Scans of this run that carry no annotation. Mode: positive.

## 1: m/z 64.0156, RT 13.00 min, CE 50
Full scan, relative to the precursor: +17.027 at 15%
43.5228 ... 89; 45.4386 ... 100; 52.9602 ... 88; 59.9922 ... 92

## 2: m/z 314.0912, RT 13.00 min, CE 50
281.2305 ... 100

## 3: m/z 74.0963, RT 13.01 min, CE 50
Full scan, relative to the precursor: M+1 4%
46.0651 ... 10; 74.0964 ... 100

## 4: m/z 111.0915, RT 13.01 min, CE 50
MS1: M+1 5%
70.0651 ... 19; 111.0916 ... 100

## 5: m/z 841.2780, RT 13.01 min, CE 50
841.1821 ... 56; 841.4018 ... 100; 3868.5139 ... 35

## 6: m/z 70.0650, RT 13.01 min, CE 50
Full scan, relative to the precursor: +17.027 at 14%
45.4394 ... 3; 70.0651 ... 100

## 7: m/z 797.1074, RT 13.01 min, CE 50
599.7380 ... 100; 619.9080 ... 91

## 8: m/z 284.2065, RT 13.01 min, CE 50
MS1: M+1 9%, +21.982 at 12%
78.5953 ... 91; 93.8874 ... 100; 113.4453 ... 82; 119.3436 ... 79; 221.0061 ... 83

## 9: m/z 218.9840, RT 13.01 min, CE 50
50.2718 ... 98; 51.2852 ... 85; 52.5235 ... 78; 52.6007 ... 75; 55.4270 ... 97; 58.1815 ... 100; 62.3485 ... 91; 64.8555 ... 91; 86.6535 ... 96; 94.7104 ... 83; 120.8967 ... 94

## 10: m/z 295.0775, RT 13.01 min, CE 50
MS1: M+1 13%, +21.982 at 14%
60.1946 ... 74; 110.2967 ... 77; 139.6723 ... 90; 158.0039 ... 100; 188.4470 ... 82; 189.7226 ... 86

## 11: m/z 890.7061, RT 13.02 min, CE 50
654.3648 ... 100

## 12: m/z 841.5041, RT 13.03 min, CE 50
841.2851 ... 100; 869.2313 ... 92

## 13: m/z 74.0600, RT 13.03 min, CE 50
46.0651 ... 100; 74.0599 ... 6

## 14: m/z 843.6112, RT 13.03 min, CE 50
103.0535 ... 20; 110.0711 ... 100; 120.0797 ... 29; 129.1029 ... 23; 318.7447 ... 21

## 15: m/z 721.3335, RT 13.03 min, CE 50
77.3472 ... 60; 86.0969 ... 84; 110.0716 ... 100; 123.3547 ... 70; 182.7025 ... 75

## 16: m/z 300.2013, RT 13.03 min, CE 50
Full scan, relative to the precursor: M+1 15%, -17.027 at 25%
53.9788 ... 100; 56.3437 ... 92; 74.0084 ... 94; 87.1908 ... 89; 137.8013 ... 91

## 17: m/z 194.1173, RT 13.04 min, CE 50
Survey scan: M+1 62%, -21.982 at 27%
58.0652 ... 25; 107.0493 ... 24; 135.0440 ... 100; 136.1427 ... 7; 194.1174 ... 56

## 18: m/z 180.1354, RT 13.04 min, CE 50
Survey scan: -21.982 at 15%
61.0590 ... 57; 73.0754 ... 100; 74.0784 ... 44; 120.0846 ... 22; 131.9305 ... 18; 180.1357 ... 41

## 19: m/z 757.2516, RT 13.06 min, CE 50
407.1207 ... 88; 440.7024 ... 100; 448.4660 ... 80; 452.3943 ... 76; 461.1081 ... 85; 493.6412 ... 81; 517.2164 ... 84; 551.6979 ... 97; 566.4623 ... 94; 568.8201 ... 81; 613.3249 ... 81; 705.0959 ... 78; 729.4722 ... 84; 741.0412 ... 79

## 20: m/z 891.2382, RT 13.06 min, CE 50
594.8795 ... 92; 749.6511 ... 97; 831.1264 ... 100

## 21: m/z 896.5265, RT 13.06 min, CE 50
407.1351 ... 81; 411.1570 ... 93; 499.6951 ... 75; 521.5651 ... 94; 550.3497 ... 73; 562.8160 ... 72; 582.2222 ... 82; 594.7169 ... 97; 624.7494 ... 84; 629.3344 ... 94; 639.7056 ... 78; 658.6385 ... 88; 679.9157 ... 88; 760.6633 ... 99; 774.6755 ... 97; 831.0980 ... 85; 832.7380 ... 100; 855.2181 ... 96; 878.3740 ... 80; 891.6428 ... 85

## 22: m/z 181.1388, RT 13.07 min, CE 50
61.0589 ... 36; 74.0785 ... 100; 75.0624 ... 2; 76.0942 ... 5; 117.1036 ... 3; 121.0874 ... 22; 135.1142 ... 10; 163.1281 ... 1; 164.1126 ... 6; 181.1390 ... 22

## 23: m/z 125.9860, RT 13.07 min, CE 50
63.9481 ... 68; 69.0166 ... 62; 69.9206 ... 64; 80.0497 ... 73; 84.9597 ... 95; 108.0442 ... 100

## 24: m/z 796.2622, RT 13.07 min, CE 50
112.5551 ... 99; 127.2994 ... 95; 169.7234 ... 91; 505.6804 ... 100

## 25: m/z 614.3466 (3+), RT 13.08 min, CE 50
183.4215 ... 73; 185.9733 ... 84; 191.2541 ... 69; 192.7077 ... 72; 280.0709 ... 81; 310.7090 ... 71; 314.4723 ... 70; 361.6833 ... 72; 362.1660 ... 83; 433.7676 ... 75; 492.9396 ... 82; 559.2078 ... 76; 564.4609 ... 75; 668.3636 ... 79; 701.8214 ... 73; 762.8163 ... 86; 774.7646 ... 87; 791.5908 ... 95; 829.7006 ... 80; 1243.7035 ... 78; 1409.9384 ... 75; 1496.0189 ... 75; 1548.0063 ... 72; 1566.7972 ... 90; 1683.5685 ... 81; 1743.0343 ... 76; 1774.3373 ... 100; 1833.2220 ... 76

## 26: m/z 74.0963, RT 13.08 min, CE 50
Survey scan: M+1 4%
46.0651 ... 12; 74.0964 ... 100

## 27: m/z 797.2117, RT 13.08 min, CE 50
417.1122 ... 59; 797.2228 ... 100

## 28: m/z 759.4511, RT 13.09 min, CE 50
104.3530 ... 57; 110.0714 ... 100; 635.4158 ... 60; 648.7358 ... 59

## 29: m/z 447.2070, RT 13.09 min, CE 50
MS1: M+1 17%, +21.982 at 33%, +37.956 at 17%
53.0878 ... 77; 60.7868 ... 78; 70.0213 ... 81; 81.5703 ... 79; 85.5676 ... 78; 94.4581 ... 96; 274.4388 ... 77; 280.4084 ... 100; 297.7872 ... 78

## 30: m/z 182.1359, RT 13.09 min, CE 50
51.8402 ... 19; 53.0537 ... 17; 56.3329 ... 21; 74.0788 ... 100; 139.1228 ... 37

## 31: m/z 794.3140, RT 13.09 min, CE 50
149.9955 ... 90; 217.8614 ... 95; 356.3288 ... 88; 772.5248 ... 100

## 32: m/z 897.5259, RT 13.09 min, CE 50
110.0712 ... 100; 194.9597 ... 42; 228.4194 ... 52; 656.0751 ... 42

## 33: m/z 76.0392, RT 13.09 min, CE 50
43.0683 ... 62; 50.6195 ... 73; 71.0846 ... 72; 76.0394 ... 100

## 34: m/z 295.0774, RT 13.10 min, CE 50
202.2354 ... 100; 245.3000 ... 86

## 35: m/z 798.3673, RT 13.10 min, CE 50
110.0714 ... 100; 195.4805 ... 67; 730.9202 ... 77

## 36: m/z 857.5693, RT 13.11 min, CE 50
94.1302 ... 94; 130.1280 ... 87; 324.9480 ... 100; 465.8546 ... 80; 478.8554 ... 81

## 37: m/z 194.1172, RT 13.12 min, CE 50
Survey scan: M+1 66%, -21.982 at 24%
58.0653 ... 21; 79.9395 ... 6; 107.0495 ... 21; 135.0440 ... 100; 194.1177 ... 45

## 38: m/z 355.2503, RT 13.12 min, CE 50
136.1828 ... 98; 178.1127 ... 100; 198.3363 ... 100; 253.8409 ... 97

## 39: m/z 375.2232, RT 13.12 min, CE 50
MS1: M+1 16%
55.5650 ... 28; 64.8046 ... 29; 67.4850 ... 24; 81.2297 ... 27; 82.1914 ... 28; 100.0760 ... 100; 117.1024 ... 87; 155.6635 ... 31; 375.2256 ... 76

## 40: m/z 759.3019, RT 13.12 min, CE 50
84.0811 ... 54; 84.8836 ... 53; 94.0995 ... 54; 94.1250 ... 53; 110.0716 ... 100; 184.1163 ... 46; 269.0487 ... 48; 411.1539 ... 58; 518.2715 ... 47

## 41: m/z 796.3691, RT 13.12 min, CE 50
84.0810 ... 56; 86.0962 ... 52; 102.1316 ... 29; 110.0715 ... 100; 129.1031 ... 37; 142.8195 ... 31; 214.0622 ... 34; 520.2744 ... 30; 693.0320 ... 36

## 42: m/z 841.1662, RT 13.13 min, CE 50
553.2971 ... 65; 654.3564 ... 83; 655.3531 ... 77; 767.4463 ... 100

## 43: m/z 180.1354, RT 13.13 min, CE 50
49.0325 ... 20; 55.9979 ... 22; 61.0588 ... 30; 73.0751 ... 100; 74.0787 ... 65; 78.9380 ... 25; 120.0843 ... 36

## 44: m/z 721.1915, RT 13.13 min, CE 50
92.7532 ... 56; 110.0718 ... 100; 128.0769 ... 67; 185.7587 ... 74; 281.6830 ... 67; 394.9481 ... 66

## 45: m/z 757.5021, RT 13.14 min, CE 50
83.0605 ... 17; 84.0806 ... 47; 86.0964 ... 43; 110.0711 ... 100

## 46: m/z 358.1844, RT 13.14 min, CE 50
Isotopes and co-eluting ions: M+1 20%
52.9704 ... 26; 86.0966 ... 31; 110.1353 ... 31; 137.8559 ... 25; 184.0738 ... 100; 211.8192 ... 28

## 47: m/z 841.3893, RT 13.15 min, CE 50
403.9063 ... 76; 444.7071 ... 100; 524.7218 ... 79; 614.6022 ... 90

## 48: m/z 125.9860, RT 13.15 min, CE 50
56.0734 ... 47; 84.9600 ... 70; 86.8771 ... 49; 108.0449 ... 100; 120.1031 ... 45

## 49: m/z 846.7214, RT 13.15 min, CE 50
110.0710 ... 100; 120.0808 ... 36; 129.1024 ... 36; 320.2785 ... 19

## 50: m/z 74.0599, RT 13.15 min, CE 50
46.0651 ... 100; 74.0601 ... 6

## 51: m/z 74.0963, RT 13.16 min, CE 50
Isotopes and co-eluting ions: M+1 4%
46.0650 ... 11; 74.0964 ... 100

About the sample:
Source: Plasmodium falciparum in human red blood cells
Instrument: Thermo Orbitrap Exploris 240
Dose: 41 µM
Strain: PfD7-GFP
Health: infected
Time: 12 h
Material: red blood cells
Run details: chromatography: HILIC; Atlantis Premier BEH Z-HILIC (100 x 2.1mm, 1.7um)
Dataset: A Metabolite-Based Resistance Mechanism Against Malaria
